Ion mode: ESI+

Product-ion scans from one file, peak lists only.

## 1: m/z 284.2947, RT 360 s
# Medium (5-20%)
55.054
# Large (>20%)
284.295

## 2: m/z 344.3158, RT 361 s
# Large (>20%)
72.044

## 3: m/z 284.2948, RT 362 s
# Large (>20%)
284.295

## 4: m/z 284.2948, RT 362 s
# Medium (5-20%)
266.284
# Large (>20%)
284.295

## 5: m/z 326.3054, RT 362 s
# Large (>20%)
326.306

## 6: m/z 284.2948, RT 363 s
# Medium (5-20%)
266.284
# Large (>20%)
284.295

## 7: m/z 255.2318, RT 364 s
# Large (>20%)
255.232

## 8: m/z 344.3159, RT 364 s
# Large (>20%)
344.316

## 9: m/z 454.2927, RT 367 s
# Medium (5-20%)
454.292
# Large (>20%)
313.274

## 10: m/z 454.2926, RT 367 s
# Large (>20%)
454.293

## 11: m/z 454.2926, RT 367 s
# Medium (5-20%)
454.292
# Large (>20%)
313.274

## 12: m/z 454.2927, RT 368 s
# Medium (5-20%)
454.292
# Large (>20%)
313.274

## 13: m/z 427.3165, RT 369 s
# Large (>20%)
427.316

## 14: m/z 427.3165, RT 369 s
# Medium (5-20%)
266.284, 365.316
# Large (>20%)
427.316

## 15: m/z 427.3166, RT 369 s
# Large (>20%)
427.316

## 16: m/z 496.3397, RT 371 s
# Large (>20%)
184.073, 496.338

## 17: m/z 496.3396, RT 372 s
# Large (>20%)
184.073, 496.340

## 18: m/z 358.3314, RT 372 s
# Large (>20%)
358.331

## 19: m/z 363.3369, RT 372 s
# Large (>20%)
363.337

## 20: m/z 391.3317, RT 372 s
# Large (>20%)
391.332

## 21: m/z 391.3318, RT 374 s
# Large (>20%)
391.332

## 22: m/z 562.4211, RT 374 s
# Large (>20%)
562.421

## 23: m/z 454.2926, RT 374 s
# Large (>20%)
454.293

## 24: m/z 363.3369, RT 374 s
# Medium (5-20%)
345.326
# Large (>20%)
363.337

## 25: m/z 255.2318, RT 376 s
# Large (>20%)
255.232

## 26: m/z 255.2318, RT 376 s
# Large (>20%)
237.221

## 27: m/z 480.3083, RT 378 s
# Large (>20%)
339.289, 480.309

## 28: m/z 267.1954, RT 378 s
# Small (<5%)
155.047
# Medium (5-20%)
98.984
# Large (>20%)
267.196

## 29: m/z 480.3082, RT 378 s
# Large (>20%)
480.308

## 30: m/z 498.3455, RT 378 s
# Small (<5%)
498.346
# Medium (5-20%)
329.324, 481.312
# Large (>20%)
202.078, 328.321, 480.308, 496.340

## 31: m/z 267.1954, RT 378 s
# Small (<5%)
211.110
# Medium (5-20%)
155.047
# Large (>20%)
98.984, 267.196

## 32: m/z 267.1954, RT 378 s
# Large (>20%)
267.195

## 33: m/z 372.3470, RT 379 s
# Large (>20%)
372.347

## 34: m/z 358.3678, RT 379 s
# Large (>20%)
358.368

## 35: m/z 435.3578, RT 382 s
# Large (>20%)
435.358

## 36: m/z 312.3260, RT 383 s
# Large (>20%)
312.326

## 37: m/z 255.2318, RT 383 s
# Large (>20%)
255.232

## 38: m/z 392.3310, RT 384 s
# Large (>20%)
69.070, 392.331

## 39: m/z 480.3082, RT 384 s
# Large (>20%)
480.308

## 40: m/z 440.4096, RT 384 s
# Large (>20%)
59.049, 423.332, 440.414
